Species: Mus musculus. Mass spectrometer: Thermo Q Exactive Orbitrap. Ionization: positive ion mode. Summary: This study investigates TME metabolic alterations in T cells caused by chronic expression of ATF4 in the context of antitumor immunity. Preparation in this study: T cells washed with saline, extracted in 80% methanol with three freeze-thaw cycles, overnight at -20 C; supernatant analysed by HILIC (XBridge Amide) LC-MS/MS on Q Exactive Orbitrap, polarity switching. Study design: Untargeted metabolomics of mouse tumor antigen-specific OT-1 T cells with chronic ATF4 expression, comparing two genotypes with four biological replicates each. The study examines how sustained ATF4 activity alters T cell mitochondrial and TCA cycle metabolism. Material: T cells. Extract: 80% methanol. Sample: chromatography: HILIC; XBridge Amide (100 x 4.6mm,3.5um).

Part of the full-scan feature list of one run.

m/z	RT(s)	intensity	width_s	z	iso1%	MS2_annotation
88.0756	519	4.9e5	32	-	-
126.0218	524	5.0e7	22	1	0
143.0483	524	4.3e6	22	1	2
167.0483	524	3.2e6	22	1	4
251.0361	524	2.8e6	14	1	4
163.9776	524	2.1e6	26	1	2
148.0036	524	1.8e6	26	1	2
241.0848	524	1.1e6	12	1	7
127.0251	524	1.1e6	22	-	-
81.0446	529	1.7e6	7	-	-
116.0705	532	6.1e7	21	1	0	C5H10NO2+
117.0738	532	3.7e6	21	1	2
70.0651	532	1.5e6	22	1	5
176.0081	532	4.8e5	12	1	5
166.0860	536	4.4e6	50	-	-	C9H11NO2 [M+H]+
83.0603	539	4.4e6	12	-	-
79.9896	541	1.4e6	10	-	-
106.0861	542	1.6e6	5	-	-
200.1755	542	1.1e6	14	1	10
95.0603	542	5.3e5	31	-	-
106.0862	546	8.3e6	5	1	5
124.0868	548	1.2e6	77	-	-
83.0603	549	4.2e6	17	-	-
81.0447	549	1.7e6	19	-	-
79.9897	549	1.6e6	7	-	-
104.1069	551	3.2e6	7	-	-	C5H14NO+
86.0963	556	1.4e6	12	-	-
211.1649	556	9.6e5	15	1	8
104.1069	558	1.2e7	7	-	-
83.0603	558	3.7e6	7	-	-
79.9896	558	1.5e6	28	-	-
105.0423	558	8.1e5	164	-	-
120.9661	560	7.9e5	48	1	2
166.0860	563	4.1e6	7	-	-	C9H12NO2+
81.0447	563	1.7e6	31	-	-
83.0603	565	4.1e6	9	-	-
83.0604	568	3.6e6	12	-	-
90.0549	570	1.6e6	167	-	-
86.0963	570	1.4e6	22	-	-
104.1069	572	2.0e7	14	1	0
83.0603	572	3.9e6	19	-	-
105.1102	573	1.1e6	19	1	4
166.0860	577	4.1e6	16	-	-	C9H12NO2+
90.0549	580	7.1e6	5	1	0
110.0269	582	3.7e6	19	1	2
133.1052	582	1.7e6	7	-	-
125.0708	582	4.9e5	21	-	-
132.0659	586	1.4e7	19	1	5
90.0548	587	1.0e7	15	1	0
118.0861	587	7.4e6	41	-	-	C5H12NO2+
166.0860	587	4.5e6	24	-	-	C9H11NO2 [M+H]+
90.0549	589	1.1e7	17	1	3
132.0767	592	1.4e7	17	1	4
60.0558	592	1.2e6	20	1	2
90.0912	592	8.2e5	22	-	-
194.9663	596	6.0e5	14	-	-
134.1173	599	8.0e5	20	1	6
162.1122	601	1.1e7	17	1	7	C7H16NO3+
76.0756	601	2.5e6	9	1	4
83.0603	604	4.2e6	17	-	-
120.0654	604	2.1e6	20	1	5
151.1439	604	8.8e5	12	1	6
76.0756	609	3.5e6	13	-	-
308.0904	611	2.1e7	10	1	10
146.0923	611	4.5e6	15	1	6
346.0461	611	1.9e6	10	1	11
330.0723	611	1.2e6	24	1	10
217.1292	611	5.8e5	12	1	7
615.1730	611	5.7e5	8	1	22
148.0602	613	5.7e7	10	1	6	C5H9NO4 [M+H]+
90.0549	613	7.9e6	17	-	-
83.0603	613	4.5e6	10	-	-
130.0498	613	3.9e6	10	1	5
86.0963	613	1.5e6	99	-	-
129.0658	613	1.4e6	12	1	5
166.0860	614	4.3e6	17	-	-	C9H11NO2 [M+H]+
76.0393	616	2.8e6	15	-	-
90.0549	621	8.1e6	10	-	-
83.0603	621	4.1e6	7	-	-
158.1650	621	1.0e6	89	-	-
164.1279	621	9.9e5	15	1	7
72.0808	621	6.9e5	140	-	-
76.0393	623	2.4e6	17	1	2
146.0810	623	8.1e5	235	-	-
123.0552	623	7.4e5	89	-	-	C6H6N2O [M+H]+
104.0705	624	4.1e6	14	1	4	C4H10NO2+
258.1098	626	9.9e6	20	1	8
131.1179	628	1.1e6	15	1	6
134.0446	630	2.0e6	12	1	5	C4H7NO4 [M+H]+
83.0603	631	4.2e6	19	-	-
560.0777	635	5.6e5	10	1	17
147.0763	636	5.1e6	20	1	6	Glutamine, C5H10N2O3 [M+H]+
106.0862	638	1.4e6	17	1	4
296.0654	638	1.0e6	22	1	7
125.0709	638	6.8e5	54	-	-
280.0915	638	6.1e5	19	1	9
106.0498	640	1.6e6	10	1	4
83.0604	641	3.5e6	17	-	-
134.0446	641	2.0e6	15	-	-	C4H7NO4 [M+H]+
146.1175	641	1.4e6	10	-	-	C7H16NO2+
